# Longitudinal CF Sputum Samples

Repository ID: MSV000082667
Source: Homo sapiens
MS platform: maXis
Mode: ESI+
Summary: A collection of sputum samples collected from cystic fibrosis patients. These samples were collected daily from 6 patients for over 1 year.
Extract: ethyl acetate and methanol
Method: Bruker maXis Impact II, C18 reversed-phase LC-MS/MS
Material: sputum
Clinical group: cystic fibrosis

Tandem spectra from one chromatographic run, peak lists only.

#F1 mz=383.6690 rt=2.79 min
Mass,Abundance
260.198,25
243.172,13
240.133,50
231.077,8
231.053,8
223.109,10
222.122,8
208.070,10
203.064,24
195.109,11
195.041,7
186.057,7
185.091,9
185.055,38
182.045,10
181.059,16
171.074,12
167.042,13
157.057,8
153.059,8
143.042,16
140.028,7
136.060,9
132.098,11
130.103,9
129.100,100
120.077,13
112.047,7
110.067,16
102.050,15
88.035,54
86.092,36
84.076,50
84.039,15
70.060,9
70.025,8

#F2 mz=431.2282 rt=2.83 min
Mass,Abundance
395.709,16
387.198,9
384.184,15
341.184,15
324.160,8
310.178,49
269.159,8
244.168,10
244.130,23
240.130,10
227.103,48
226.115,18
217.082,13
200.112,8
199.107,38
195.110,9
187.106,19
169.095,15
152.053,13
147.110,22
141.101,37
136.060,46
130.105,10
129.099,100
126.052,8
115.082,11
113.066,16
112.049,14
110.067,35
102.052,13
101.104,11
86.091,12
84.077,68
84.040,11
81.028,16
70.060,95

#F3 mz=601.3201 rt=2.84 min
Mass,Abundance
601.314,17
483.263,11
482.261,39
455.270,12
454.269,31
436.260,7
370.181,23
369.177,100
353.222,6
352.166,7
351.168,37
341.185,13
333.160,9
323.170,7
286.138,14
244.129,6
243.134,10
241.137,7
240.135,60
233.154,9
225.124,6
223.117,6
222.122,24
216.085,10
215.139,25
197.128,5
195.112,9
181.063,5
161.058,5
152.052,7
136.058,19
129.099,34
102.051,6
86.092,15
84.076,18
81.031,7

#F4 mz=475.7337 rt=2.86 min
Mass,Abundance
472.243,24
454.228,9
364.155,9
311.169,9
280.130,14
254.130,8
253.130,100
244.127,10
240.134,30
236.121,11
235.119,50
227.102,13
217.085,8
209.092,10
207.121,12
205.096,8
203.101,15
199.110,16
189.084,8
157.079,10
156.075,89
155.078,9
144.062,13
139.084,8
136.062,15
130.102,10
130.049,8
129.099,82
110.068,60
102.051,37
101.067,11
86.091,22
84.078,41
84.041,18
74.056,15
70.060,47

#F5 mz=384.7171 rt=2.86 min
Mass,Abundance
369.172,5
359.215,5
358.209,19
341.181,14
326.192,5
325.190,14
313.190,11
296.160,7
285.181,5
245.168,10
244.166,100
226.155,16
212.105,6
211.143,43
209.091,5
195.113,5
195.075,9
185.093,5
184.102,6
183.148,49
183.074,5
173.091,32
155.079,40
147.107,19
136.072,13
130.081,10
129.099,24
129.077,5
128.069,7
127.084,5
110.068,16
102.050,30
86.093,18
84.076,13
84.041,26
70.060,32

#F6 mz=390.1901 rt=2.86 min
Mass,Abundance
378.142,7
356.147,7
348.165,14
321.178,14
320.172,8
244.134,8
243.133,12
235.120,10
234.146,13
231.095,16
227.103,13
216.139,7
215.135,12
213.085,11
200.136,7
199.106,8
183.111,8
167.080,12
166.059,7
147.111,10
143.116,9
141.099,9
136.078,7
132.102,9
130.083,23
130.046,11
129.100,33
116.065,7
110.068,100
102.050,11
101.067,9
95.054,6
86.091,11
84.077,33
84.040,13
70.060,24

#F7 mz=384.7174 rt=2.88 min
Mass,Abundance
369.182,8
358.209,19
341.182,17
340.197,5
325.187,27
324.153,6
313.187,17
296.161,5
245.169,20
244.166,100
228.133,7
226.155,13
212.147,4
211.145,26
195.077,7
184.154,5
184.107,5
183.148,67
183.111,7
183.073,4
174.091,7
173.089,41
155.079,46
147.110,26
141.097,5
136.073,9
130.085,10
129.100,23
128.067,10
115.084,5
110.068,13
102.050,37
86.093,16
84.076,21
84.040,37
70.060,61

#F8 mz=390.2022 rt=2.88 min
Mass,Abundance
349.170,8
348.168,22
321.179,16
267.109,11
258.146,8
243.136,10
237.133,8
235.119,10
234.146,18
231.096,10
221.101,12
215.137,17
213.086,15
210.125,8
201.122,8
199.110,12
185.090,7
183.112,11
167.080,12
166.056,8
159.073,8
147.110,18
143.116,11
141.100,10
136.072,8
132.100,11
130.084,12
129.099,34
129.064,9
116.066,9
110.067,100
102.050,21
86.092,36
84.076,28
84.038,21
70.060,28

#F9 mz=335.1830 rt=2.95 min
Mass,Abundance
322.192,3
320.136,19
310.151,4
292.139,4
282.127,10
281.125,100
265.122,4
264.099,17
263.115,31
253.129,15
245.103,5
237.099,7
236.118,5
235.119,29
218.093,7
209.104,13
208.107,7
203.112,4
190.098,6
181.110,6
180.076,10
147.112,3
136.077,6
130.047,3
129.099,8
124.084,26
120.063,19
110.067,9
103.054,3
102.050,12
86.092,3
84.074,6
84.039,10
74.055,11
72.076,13
70.060,5

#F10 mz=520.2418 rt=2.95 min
Mass,Abundance
520.243,44
419.189,6
295.182,7
294.179,40
259.087,7
243.132,13
242.151,5
241.081,8
231.100,14
227.066,5
226.119,5
215.143,5
213.085,13
197.128,16
195.071,5
181.057,5
173.055,6
167.083,5
165.053,5
159.074,6
147.111,45
139.050,5
136.070,5
132.102,9
130.083,22
129.099,47
121.081,5
120.077,100
115.085,4
110.066,15
102.052,15
101.102,7
86.091,10
84.075,17
84.039,12
70.061,10

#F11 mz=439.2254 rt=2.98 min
Mass,Abundance
424.148,14
396.154,24
379.146,5
378.140,14
368.157,7
357.149,6
356.148,22
354.672,7
354.172,16
352.199,10
350.149,5
334.187,7
316.178,7
267.111,20
250.082,5
249.096,10
239.114,13
235.120,11
233.111,5
227.103,28
221.102,22
216.142,9
215.139,65
200.111,6
199.107,26
171.111,8
169.097,6
162.102,11
156.074,8
143.115,23
111.070,5
110.068,100
102.050,5
84.040,5
72.075,33
70.060,38

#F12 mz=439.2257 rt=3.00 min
Mass,Abundance
424.149,12
397.159,6
396.153,23
378.141,13
368.157,7
356.145,24
354.669,7
354.174,17
352.200,10
334.185,7
267.108,19
249.098,10
247.105,5
244.166,6
239.116,7
235.119,7
233.107,7
231.096,5
227.102,36
221.103,17
216.139,6
215.138,67
203.103,9
199.107,18
171.111,13
169.130,6
162.101,9
156.074,10
143.115,29
129.098,5
111.071,7
110.067,100
102.052,7
84.039,6
72.076,30
70.060,35

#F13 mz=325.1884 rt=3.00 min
Mass,Abundance
310.187,11
293.152,8
269.119,15
268.180,7
251.113,7
244.167,6
227.104,21
199.105,23
199.053,9
183.146,6
181.095,6
175.116,9
174.137,7
167.095,5
158.092,6
157.131,9
157.105,10
156.045,5
141.099,22
139.083,6
136.076,18
134.061,6
132.100,7
130.088,6
129.099,34
125.066,7
124.070,6
122.019,7
120.077,9
120.007,6
110.067,14
86.092,100
84.077,24
84.039,9
72.074,7
70.060,63

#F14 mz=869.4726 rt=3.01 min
Mass,Abundance
869.473,100
825.451,6
639.380,14
627.317,11
626.321,12
622.368,11
569.345,13
568.344,31
555.280,6
551.323,7
512.266,11
484.276,5
482.266,5
399.189,12
396.225,9
381.186,7
369.181,6
358.215,25
341.182,16
326.192,7
326.132,9
325.187,66
302.134,28
297.194,12
296.166,8
282.180,6
252.135,6
244.166,19
244.136,6
231.097,22
211.141,14
183.147,10
168.067,6
129.098,11
127.085,7

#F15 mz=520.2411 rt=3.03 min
Mass,Abundance
520.243,27
356.115,7
295.188,12
294.180,31
259.091,7
244.131,6
243.132,24
241.078,14
231.096,30
230.077,7
226.118,8
213.120,7
213.087,20
199.073,7
197.126,20
195.075,16
187.108,6
186.122,6
167.079,16
166.084,10
155.080,8
147.111,43
136.074,22
132.096,8
130.085,17
130.047,7
129.099,53
120.077,100
110.067,20
102.051,41
86.092,20
84.077,22
84.040,28
74.056,7
72.076,7
70.060,10

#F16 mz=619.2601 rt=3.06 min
Mass,Abundance
558.018,58
540.006,100
477.991,41
475.998,32
455.981,30
393.973,15
374.121,24
360.122,19
359.119,55
351.959,17
342.095,30
341.113,20
310.106,16
282.070,24
261.149,15
245.076,27
243.134,21
241.088,26
231.081,22
230.077,86
227.064,15
226.115,16
217.076,27
213.087,32
213.054,20
202.080,61
201.118,19
197.125,26
185.054,38
184.065,18
166.084,18
132.097,24
129.099,21
120.075,21
102.052,46
84.045,17

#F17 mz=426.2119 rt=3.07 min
Mass,Abundance
265.117,15
245.166,12
245.079,13
244.165,100
238.127,11
237.124,68
231.102,13
229.153,16
226.154,16
217.081,77
213.085,12
199.105,8
199.065,12
185.091,10
181.060,35
172.058,10
167.084,25
166.086,13
159.076,9
157.057,13
154.048,13
147.110,33
141.100,8
136.072,51
130.087,12
129.099,49
120.078,30
116.068,13
113.068,9
110.068,12
102.049,43
88.034,9
86.092,18
84.076,36
84.040,30
70.060,33

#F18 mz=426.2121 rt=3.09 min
Mass,Abundance
328.116,7
265.120,7
245.169,21
245.077,10
244.165,100
238.125,9
237.123,65
219.110,7
217.081,55
202.085,10
199.070,9
181.058,37
166.082,10
157.060,6
154.048,9
147.108,39
139.050,7
137.074,7
136.074,38
136.038,6
131.116,8
130.084,14
129.100,34
120.076,23
118.084,8
116.068,6
110.068,13
102.052,37
101.068,10
88.035,19
87.050,7
86.091,25
84.076,26
84.040,33
72.077,14
70.061,31

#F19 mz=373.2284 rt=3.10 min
Mass,Abundance
371.230,6
315.710,3
286.145,2
276.153,2
261.200,3
260.198,16
258.147,9
252.176,3
243.171,7
241.127,4
240.136,21
230.147,3
222.121,4
213.123,4
202.126,3
201.123,54
184.099,3
183.110,5
166.082,3
157.105,3
156.100,13
147.112,6
141.098,11
132.100,3
130.104,5
130.085,3
129.099,100
120.077,3
110.065,5
101.103,6
88.034,4
87.095,3
86.092,29
84.076,47
84.040,6
70.060,4

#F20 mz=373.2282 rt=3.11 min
Mass,Abundance
371.229,5
276.156,3
260.197,15
258.145,5
244.169,3
243.170,5
242.188,3
241.135,3
240.133,17
224.177,3
222.123,4
213.122,3
202.126,4
201.123,51
195.113,4
184.096,3
183.111,3
157.103,3
156.101,17
147.111,5
141.100,7
133.057,3
132.099,6
130.102,8
130.084,4
129.099,100
112.073,3
110.068,3
102.051,3
101.103,5
88.034,10
87.095,3
86.092,40
84.076,53
84.040,4
70.061,3

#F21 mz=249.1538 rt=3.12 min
Mass,Abundance
243.169,5
241.120,8
240.134,24
223.108,2
222.122,6
213.123,6
201.125,6
195.113,3
191.083,2
166.085,7
157.096,3
156.100,6
147.108,5
141.101,8
139.085,11
132.098,3
130.103,4
130.083,3
129.100,93
124.039,3
113.101,5
112.073,4
111.087,3
110.021,10
102.053,6
101.105,3
98.019,3
96.077,4
88.035,6
87.097,3
86.092,38
85.080,4
85.037,5
84.076,100
84.041,6
69.066,5

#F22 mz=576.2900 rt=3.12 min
Mass,Abundance
576.285,30
560.241,5
491.273,5
484.245,4
456.248,9
371.157,17
353.147,4
349.172,7
348.168,57
341.181,5
327.130,6
321.176,22
320.171,22
314.136,7
274.108,5
235.120,8
234.142,15
229.154,9
226.117,6
217.080,4
216.134,7
213.086,9
199.072,5
183.113,8
155.079,4
147.110,22
147.076,5
136.073,7
130.085,16
129.100,26
111.069,4
110.067,100
86.093,14
84.076,9
72.076,5
70.060,11

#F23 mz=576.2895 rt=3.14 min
Mass,Abundance
576.290,14
560.248,5
484.240,5
456.248,8
371.157,17
353.144,5
349.170,10
348.168,48
321.178,20
320.171,18
314.136,8
286.141,3
256.093,5
242.075,5
235.117,5
234.144,16
229.153,10
217.078,3
216.133,4
213.086,11
201.123,5
185.092,6
185.055,4
183.113,4
166.058,4
147.112,17
143.115,5
136.073,11
130.084,15
129.099,26
111.072,6
110.068,100
102.049,4
86.092,19
84.076,12
70.060,7

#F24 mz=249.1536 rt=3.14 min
Mass,Abundance
241.117,8
240.134,13
213.123,5
156.098,5
141.096,8
139.082,8
136.074,5
130.103,8
129.100,74
113.104,13
112.072,6
111.085,8
110.074,5
110.018,5
98.019,7
96.077,5
88.039,4
86.092,32
85.036,7
84.076,100
84.042,5

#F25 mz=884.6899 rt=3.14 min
Mass,Abundance
773.341,14
677.284,16
676.279,47
619.258,14
508.233,7
491.204,16
477.278,15
463.208,9
436.198,7
435.699,10
421.697,6
388.178,7
387.170,23
381.230,9
380.231,16
380.184,8
363.145,16
339.150,6
336.147,7
335.148,21
331.162,24
296.135,7
283.141,9
252.134,6
246.131,7
245.133,17
244.129,100
227.103,9
226.114,8
157.092,7
147.076,27
129.102,10
127.084,6
126.052,7
110.067,10
70.060,14

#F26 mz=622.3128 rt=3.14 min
Mass,Abundance
601.292,5
589.254,4
583.284,4
558.021,6
540.010,17
487.253,4
477.995,6
475.994,5
416.691,4
416.190,4
415.974,5
393.970,5
359.160,4
349.175,4
340.199,4
332.142,7
314.135,4
258.146,5
240.135,4
231.098,28
230.112,10
213.084,6
204.107,6
203.101,100
195.077,5
187.107,5
183.149,4
168.066,5
159.075,4
140.072,4
136.074,4
129.099,10
110.067,4
102.053,6
84.076,6
70.060,19

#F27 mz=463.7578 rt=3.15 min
Mass,Abundance
460.241,9
439.231,8
357.191,14
340.165,20
269.123,9
230.078,9
226.156,7
216.141,18
215.139,100
215.049,7
212.156,7
211.157,14
209.137,10
201.093,8
184.071,8
181.059,11
177.999,11
174.085,9
173.089,21
169.133,9
166.089,7
155.080,10
141.102,7
136.070,16
132.100,18
129.099,27
120.077,19
115.083,8
113.069,10
112.083,8
110.070,14
102.053,15
86.091,26
84.077,10
84.040,15
70.060,34

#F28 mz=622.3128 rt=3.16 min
Mass,Abundance
601.301,6
589.245,8
583.280,6
558.019,12
541.009,4
540.006,23
477.991,9
475.990,5
455.990,5
442.193,6
407.697,4
393.971,6
368.194,4
359.155,9
349.178,4
332.141,5
331.136,4
330.130,6
325.188,4
258.145,5
231.098,24
230.113,11
215.101,5
212.102,8
204.105,7
203.102,100
201.125,9
187.109,5
185.088,7
183.149,4
159.077,4
129.099,10
102.051,5
86.090,10
74.054,4
70.060,18

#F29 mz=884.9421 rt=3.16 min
Mass,Abundance
773.341,12
677.280,15
676.274,48
619.256,11
508.235,11
492.202,5
491.200,19
484.226,8
477.288,10
436.195,10
387.673,11
387.170,32
381.234,6
380.228,10
363.142,18
339.156,7
335.148,13
331.158,17
296.139,6
283.143,8
266.111,6
245.134,12
244.129,100
227.107,8
226.120,6
198.120,5
195.111,9
185.092,6
168.064,5
157.094,7
155.078,6
147.073,26
129.099,8
126.054,7
98.058,8
70.060,18

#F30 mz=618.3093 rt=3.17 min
Mass,Abundance
558.025,12
540.008,43
483.231,11
477.987,13
475.997,11
455.988,12
413.980,14
403.185,18
332.144,14
330.133,55
326.172,11
272.165,14
258.145,11
243.142,14
240.133,17
231.097,29
230.115,23
229.118,14
227.102,35
222.120,11
217.084,16
215.142,10
215.103,24
203.103,100
201.122,37
199.103,13
195.076,16
187.105,46
159.075,20
133.057,24
129.099,24
102.051,13
101.067,15
86.092,44
84.077,15
70.060,31

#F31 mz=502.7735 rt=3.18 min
Mass,Abundance
475.239,22
474.230,78
458.275,31
457.205,29
446.238,51
345.190,47
328.162,26
299.174,38
280.164,45
271.160,20
269.127,19
227.112,23
213.159,19
189.121,39
187.106,66
185.128,18
173.090,27
172.107,18
169.093,17
167.079,21
161.089,17
157.130,43
155.082,17
145.098,18
143.116,22
129.100,20
118.083,45
112.083,21
110.068,22
101.067,100
86.092,92
84.077,17
84.039,45
74.055,20
72.075,18
70.060,26

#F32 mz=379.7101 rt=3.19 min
Mass,Abundance
311.177,4
310.177,24
292.165,4
265.156,4
263.143,8
235.144,25
233.128,5
216.136,4
215.138,30
169.131,4
160.109,6
159.111,66
156.077,5
148.114,6
147.112,15
143.115,4
137.076,14
136.072,100
130.083,21
129.099,31
122.070,4
120.076,15
119.048,7
116.068,4
114.087,12
113.065,4
110.066,12
102.050,4
91.046,4
88.035,4
86.092,13
84.075,15
84.039,6
72.076,14
70.061,13

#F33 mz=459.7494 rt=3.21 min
Mass,Abundance
458.237,19
357.189,14
340.169,15
269.126,32
251.115,20
241.132,15
230.114,10
226.120,14
215.136,9
203.101,8
201.124,14
201.086,18
185.092,30
175.107,38
173.091,28
167.081,10
159.074,9
157.096,20
145.096,24
141.062,15
140.073,11
132.099,26
131.083,9
130.083,100
129.100,33
120.078,12
115.085,24
113.068,24
112.080,11
110.069,12
102.051,14
86.091,51
84.076,10
84.039,35
74.056,21
70.060,31

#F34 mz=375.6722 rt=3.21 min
Mass,Abundance
260.198,15
258.147,7
243.173,15
240.133,35
233.098,8
222.121,8
220.082,7
219.082,16
215.137,9
204.071,6
203.064,15
201.121,7
197.131,6
188.073,6
185.055,45
171.075,8
167.044,7
159.075,7
159.058,10
147.111,15
143.042,9
139.086,6
136.073,21
132.099,6
130.100,7
129.099,100
110.066,14
104.049,26
102.052,7
98.019,11
88.035,26
87.097,6
86.093,25
84.076,38
84.039,11
70.060,8

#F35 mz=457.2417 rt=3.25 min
Mass,Abundance
291.147,12
288.129,5
272.163,20
265.130,6
230.078,12
229.155,9
216.150,10
215.138,100
209.089,7
202.082,9
201.124,7
197.130,5
189.122,5
185.054,10
184.071,11
173.130,8
168.072,5
167.080,6
167.049,5
155.082,5
136.073,14
132.099,21
132.079,5
129.099,12
120.079,8
113.068,14
112.083,5
110.068,16
102.052,6
101.065,6
88.035,7
86.093,26
84.077,7
84.040,6
72.076,7
70.060,26

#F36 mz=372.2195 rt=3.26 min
Mass,Abundance
328.705,5
297.158,7
272.147,5
229.155,58
215.133,5
186.123,11
183.148,5
174.130,7
173.127,66
141.100,5
132.098,7
130.104,7
129.100,100
129.063,8
128.103,6
126.090,5
120.077,8
116.065,5
111.093,8
102.053,8
86.092,57
84.077,16
84.040,9
70.060,10
69.064,5

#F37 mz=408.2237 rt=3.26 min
Mass,Abundance
386.181,19
369.151,5
358.183,10
289.164,6
272.137,8
240.129,5
227.113,7
201.122,100
200.141,4
184.097,8
183.112,14
182.079,10
165.053,10
157.107,10
156.101,14
155.113,4
155.077,4
143.115,6
141.101,11
136.073,26
132.100,7
129.099,14
120.078,7
119.045,4
118.083,9
116.067,9
115.084,4
112.083,5
110.068,23
102.051,11
101.068,6
87.095,5
86.092,40
84.042,6
72.077,5
70.060,7

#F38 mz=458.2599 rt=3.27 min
Mass,Abundance
291.144,21
272.160,18
259.118,7
252.087,4
243.130,4
230.078,8
226.118,4
216.140,9
215.137,100
201.121,6
187.109,5
186.120,5
185.054,8
184.070,4
175.109,5
171.112,6
169.130,8
159.112,12
159.075,6
157.060,5
155.077,8
147.109,5
143.044,4
132.100,5
129.098,6
127.082,5
120.078,10
110.066,12
102.051,6
101.072,5
88.036,5
86.092,31
84.076,14
74.055,8
72.076,8
70.060,32

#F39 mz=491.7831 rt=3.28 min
Mass,Abundance
358.208,27
341.182,15
326.184,17
325.187,52
313.188,12
302.134,9
296.162,11
291.145,27
280.164,9
245.170,15
244.165,83
241.081,11
231.098,28
226.155,16
215.137,10
213.086,11
211.144,32
203.103,30
197.127,29
195.077,9
187.144,38
187.070,12
183.148,44
173.089,9
169.131,9
169.094,17
159.075,10
147.111,18
142.120,21
141.100,12
129.099,18
102.051,19
86.092,100
84.039,14
74.055,9
70.061,38

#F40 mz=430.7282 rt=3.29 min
Mass,Abundance
400.197,11
383.170,8
358.168,4
328.213,5
312.131,7
295.102,4
285.163,4
270.105,4
269.129,4
255.108,7
254.063,3
240.149,4
229.115,10
202.124,9
201.123,100
197.103,8
183.112,9
172.104,4
156.098,8
156.010,7
141.100,14
136.074,5
129.099,6
129.063,4
120.078,11
115.083,4
113.067,4
112.084,5
110.069,5
102.052,4
88.034,6
86.091,31
84.077,6
84.039,3
72.074,4
70.059,7
